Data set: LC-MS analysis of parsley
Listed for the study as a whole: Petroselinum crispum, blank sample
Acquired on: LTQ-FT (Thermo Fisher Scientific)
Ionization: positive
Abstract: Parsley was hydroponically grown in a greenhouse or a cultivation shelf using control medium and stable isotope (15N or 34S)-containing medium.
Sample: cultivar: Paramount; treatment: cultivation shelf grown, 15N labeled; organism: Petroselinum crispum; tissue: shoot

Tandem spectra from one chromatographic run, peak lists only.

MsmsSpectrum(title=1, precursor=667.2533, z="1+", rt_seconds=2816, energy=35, ms2=[(271.0345,187),(287.0907,85),(519.2519,117),(535.1612,56),(605.3235,148),(631.2350,60),(649.1614,999),(651.1570,40)])

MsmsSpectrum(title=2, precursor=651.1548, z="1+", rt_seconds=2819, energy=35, ms2=[(271.0531,999),(272.0547,862),(273.0967,114),(433.1956,213),(434.1578,338),(435.1735,78),(490.2227,48)])

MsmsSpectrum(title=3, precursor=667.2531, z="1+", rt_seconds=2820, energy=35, ms2=[(271.1422,251),(287.2076,44),(419.4042,48),(433.3820,42),(503.3281,56),(519.3022,150),(535.2136,57),(605.2575,226),(619.4161,54),(623.1126,40),(631.3423,43),(634.1321,61),(635.2209,90),(648.7219,302),(649.3301,999),(651.2303,76)])

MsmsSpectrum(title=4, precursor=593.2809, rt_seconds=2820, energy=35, ms2=[(229.2506,122),(253.1891,159),(271.2462,354),(299.1226,130),(351.0438,127),(379.3577,121),(413.5095,199),(414.2350,107),(417.4021,183),(430.3973,130),(431.1911,216),(433.4287,180),(438.2282,153),(443.5132,141),(444.4490,753),(445.4056,173),(459.1114,317),(467.2988,166),(469.3800,152),(493.5032,279),(495.1022,124),(503.0153,118),(507.2939,241),(528.9659,187),(542.5336,215),(544.1889,140),(547.5357,146),(549.4103,482),(550.4729,354),(556.6719,272),(557.4062,178),(560.1713,133),(574.4518,855),(575.1846,999),(575.8724,205),(584.0710,348)])

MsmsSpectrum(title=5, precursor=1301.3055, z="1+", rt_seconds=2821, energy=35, ms2=[(547.2827,232),(605.5411,238),(649.5906,193),(920.2231,376),(1241.4985,985),(1256.5040,480),(1268.4298,999)])

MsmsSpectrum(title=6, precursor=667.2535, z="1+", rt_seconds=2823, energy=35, ms2=[(271.1540,454),(286.8750,162),(401.3816,44),(459.1139,42),(467.3242,48),(484.7386,47),(487.4283,52),(517.0311,48),(519.2601,204),(535.0312,203),(539.3423,82),(563.2936,46),(600.3638,41),(608.4233,42),(619.4537,83),(622.9838,96),(635.3820,74),(639.1567,63),(648.7123,158),(649.3731,999)])

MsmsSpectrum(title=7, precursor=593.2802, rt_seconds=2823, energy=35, ms2=[(271.1625,175),(333.1883,82),(334.8733,56),(371.3033,61),(374.3212,42),(414.8461,76),(419.4084,49),(421.3416,134),(427.2353,72),(431.3353,125),(433.2721,123),(436.9861,59),(444.2281,43),(445.4106,179),(463.0745,63),(480.0643,68),(491.1903,55),(515.4572,177),(518.9335,74),(531.7380,52),(533.1094,64),(540.4196,43),(546.3503,49),(547.4219,154),(549.2416,275),(556.3748,60),(557.4623,64),(574.4392,292),(575.4417,999),(576.0788,45),(582.1177,53),(583.6835,61)])

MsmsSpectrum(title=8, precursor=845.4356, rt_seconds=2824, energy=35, ms2=[(254.8455,70),(271.2328,112),(277.0996,51),(299.2500,240),(327.2199,76),(335.2480,128),(339.2277,64),(375.1617,72),(379.1711,89),(435.2442,112),(445.1328,61),(463.3293,61),(556.7807,57),(561.4188,56),(564.2136,74),(579.2819,142),(593.4844,55),(597.2621,999),(627.0860,67),(647.2874,122),(653.4763,72),(669.4570,152),(671.6032,78),(683.2717,254),(683.9550,57),(687.2933,74),(710.3293,122),(759.3322,154),(785.5410,314),(786.5119,60),(801.4009,376),(809.2645,262),(813.3173,104),(817.8463,202),(826.8538,403),(827.6356,270)])

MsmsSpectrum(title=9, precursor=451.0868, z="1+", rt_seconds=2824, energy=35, ms2=[(202.9947,999),(433.1908,40)])

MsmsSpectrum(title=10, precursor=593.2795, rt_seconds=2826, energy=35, ms2=[(243.2643,67),(259.2219,92),(301.0989,95),(335.4004,67),(395.4281,157),(411.6733,70),(413.4109,92),(427.3886,85),(430.4624,125),(431.1592,144),(435.3676,64),(437.5301,72),(441.9386,86),(444.3725,149),(445.0291,118),(461.3583,69),(463.4175,84),(473.0869,66),(496.7491,129),(503.0329,63),(504.4188,159),(521.3516,59),(533.4260,59),(535.3958,100),(537.6003,89),(546.8336,121),(549.4309,410),(552.5556,68),(557.0979,112),(561.7132,136),(564.1766,92),(565.4256,79),(570.1961,80),(574.2531,371),(575.3126,999),(584.0393,63)])

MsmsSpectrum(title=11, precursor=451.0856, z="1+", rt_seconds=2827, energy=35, ms2=[(202.9971,999)])

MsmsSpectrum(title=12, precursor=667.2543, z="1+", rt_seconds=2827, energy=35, ms2=[(271.1611,487),(272.1010,127),(287.0062,67),(288.2151,43),(419.2009,45),(446.1892,68),(505.4067,142),(515.6901,43),(519.1969,132),(520.2884,388),(535.1523,59),(536.1309,146),(574.9692,105),(602.2100,146),(605.4925,55),(606.3126,61),(623.3358,45),(624.3333,87),(635.2363,92),(636.4436,88),(649.5485,437),(650.2108,999),(651.8493,59)])

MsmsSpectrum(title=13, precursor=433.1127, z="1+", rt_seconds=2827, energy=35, ms2=[(271.0851,999)])

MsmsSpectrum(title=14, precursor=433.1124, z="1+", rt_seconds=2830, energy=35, ms2=[(271.0781,999)])

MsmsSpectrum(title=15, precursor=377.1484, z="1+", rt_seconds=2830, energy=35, ms2=[(345.0703,999),(359.0630,117)])

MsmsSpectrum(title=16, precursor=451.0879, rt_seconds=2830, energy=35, ms2=[(202.9883,999)])

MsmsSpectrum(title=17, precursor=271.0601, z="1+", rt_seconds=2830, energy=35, ms2=[(118.9793,94),(121.0430,112),(145.1544,86),(153.0241,999),(153.9995,88),(163.0188,54),(179.0371,44),(185.2013,59),(203.0512,268),(211.1080,106),(213.1326,40),(215.2264,76),(221.0476,86),(225.0891,256),(229.0334,345),(230.1417,61),(243.0561,253),(253.0100,324),(255.2077,58)])

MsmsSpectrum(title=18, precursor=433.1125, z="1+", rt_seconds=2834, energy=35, ms2=[(271.0711,999)])

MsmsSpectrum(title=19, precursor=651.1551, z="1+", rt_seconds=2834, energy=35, ms2=[(271.1063,999),(433.0991,164),(519.2278,183)])

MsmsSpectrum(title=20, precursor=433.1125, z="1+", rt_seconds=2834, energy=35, ms2=[(271.1046,999),(272.0831,143)])

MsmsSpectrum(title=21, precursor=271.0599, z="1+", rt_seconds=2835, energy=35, ms2=[(118.9883,80),(120.8558,96),(145.0353,147),(152.9679,999),(154.0911,108),(162.9805,50),(203.2539,246),(211.2025,70),(225.0946,308),(229.0420,442),(243.0916,161),(249.9231,54),(253.1206,165)])

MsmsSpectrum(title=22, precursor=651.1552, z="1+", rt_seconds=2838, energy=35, ms2=[(271.0687,999),(433.1564,141),(519.1238,221)])

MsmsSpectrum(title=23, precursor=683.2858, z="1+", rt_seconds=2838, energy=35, ms2=[(467.4475,47),(493.2101,60),(524.3926,126),(525.2969,999),(526.2727,80),(615.4852,41),(633.3598,128),(646.4814,72),(647.3899,426),(650.3963,70),(651.3458,370),(664.2462,44),(665.3487,222)])

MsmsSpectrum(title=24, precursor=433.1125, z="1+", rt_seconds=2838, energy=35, ms2=[(271.1286,999),(272.0882,118)])

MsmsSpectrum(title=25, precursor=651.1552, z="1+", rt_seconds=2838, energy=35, ms2=[(271.0499,999),(272.0743,108),(433.1248,148),(519.1819,211),(520.1597,55)])

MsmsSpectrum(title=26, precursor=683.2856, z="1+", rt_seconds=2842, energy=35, ms2=[(493.1135,64),(524.5186,195),(525.3011,999),(526.3302,90),(633.3033,127),(646.7693,140),(647.4442,342),(650.3286,68),(651.3253,379),(664.3306,59),(665.3123,215)])

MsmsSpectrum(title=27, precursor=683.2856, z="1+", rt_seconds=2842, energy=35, ms2=[(467.3202,52),(493.2385,53),(511.1553,54),(525.3384,999),(526.3045,262),(615.2960,42),(633.3205,98),(634.3090,40),(647.2738,410),(648.3787,145),(651.3193,404),(652.3626,136),(665.2742,249),(666.2997,74)])

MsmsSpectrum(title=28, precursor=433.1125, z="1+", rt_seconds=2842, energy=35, ms2=[(271.1199,999),(272.0811,158)])

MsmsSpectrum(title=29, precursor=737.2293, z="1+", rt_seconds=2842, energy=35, ms2=[(271.0706,999),(433.0864,500),(575.3800,95),(579.2870,43)])

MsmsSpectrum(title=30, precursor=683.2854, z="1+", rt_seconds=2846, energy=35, ms2=[(467.3323,44),(493.3061,41),(511.2006,41),(524.2363,116),(525.2960,999),(526.3402,58),(615.4338,51),(633.4014,111),(646.4915,65),(647.3164,378),(650.4615,72),(651.3431,321),(664.4700,49),(665.3745,195)])

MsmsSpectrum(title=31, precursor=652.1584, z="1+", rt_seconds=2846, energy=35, ms2=[(271.0849,949),(272.0764,92),(403.1655,88),(519.1517,999),(520.1669,151)])

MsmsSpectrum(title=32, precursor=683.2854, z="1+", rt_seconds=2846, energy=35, ms2=[(467.3093,59),(493.2473,49),(511.1336,47),(525.2480,999),(526.2940,475),(615.3465,52),(633.2783,105),(634.4227,72),(647.2847,395),(648.2945,250),(651.3443,413),(652.3414,241),(665.2301,227),(666.3670,127)])

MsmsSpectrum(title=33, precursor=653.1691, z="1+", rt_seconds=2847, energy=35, ms2=[(271.0975,566),(272.0318,599),(273.0502,47),(403.2592,43),(404.2493,71),(519.2637,281),(520.1788,999),(521.2536,148)])

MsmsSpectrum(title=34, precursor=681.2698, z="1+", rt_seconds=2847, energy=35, ms2=[(301.0641,353),(463.2106,102),(522.6271,79),(523.3736,387),(524.6511,189),(525.3488,999),(541.4402,41),(645.3127,59),(649.3806,152),(663.3670,111)])

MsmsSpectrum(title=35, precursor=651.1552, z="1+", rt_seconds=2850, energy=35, ms2=[(271.1323,799),(272.1690,72),(403.1577,92),(519.1042,999),(520.1311,154)])

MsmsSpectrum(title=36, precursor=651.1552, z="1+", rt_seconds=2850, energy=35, ms2=[(271.1618,566),(272.1019,479),(273.1861,49),(404.1516,83),(519.3611,385),(520.1797,999),(521.2661,168)])

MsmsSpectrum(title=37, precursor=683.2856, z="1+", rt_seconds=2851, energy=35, ms2=[(467.2559,57),(493.2089,50),(525.2925,999),(526.2414,381),(615.2957,40),(633.3069,110),(634.3646,68),(647.2563,340),(648.3793,186),(651.3069,404),(652.3270,184),(665.2739,243),(666.3037,133)])

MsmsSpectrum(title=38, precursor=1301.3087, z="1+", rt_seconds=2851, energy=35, ms2=[(785.7029,350),(1138.5105,999),(1272.8472,569)])

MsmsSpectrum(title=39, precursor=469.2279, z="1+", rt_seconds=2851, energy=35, ms2=[(137.1740,56),(212.9649,92),(245.0436,44),(256.8858,44),(282.1634,41),(287.1545,143),(291.1005,106),(293.1196,104),(297.2324,66),(303.3265,45),(305.1913,56),(318.2221,57),(331.0948,71),(333.1946,977),(335.1277,999),(377.0084,106),(382.9435,61),(391.3201,188),(407.3516,200),(409.1016,129),(411.4081,62),(415.2013,55),(423.4102,204),(425.2923,46),(426.2296,101),(427.2872,43),(433.4471,198),(439.4973,100),(440.4922,108),(441.2359,107),(451.0646,604),(451.8679,134),(454.2767,96)])

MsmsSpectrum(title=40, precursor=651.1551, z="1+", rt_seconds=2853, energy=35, ms2=[(271.1181,461),(272.1140,449),(273.0996,47),(403.1845,40),(404.2573,65),(519.1647,229),(520.1293,999),(521.0986,137)])
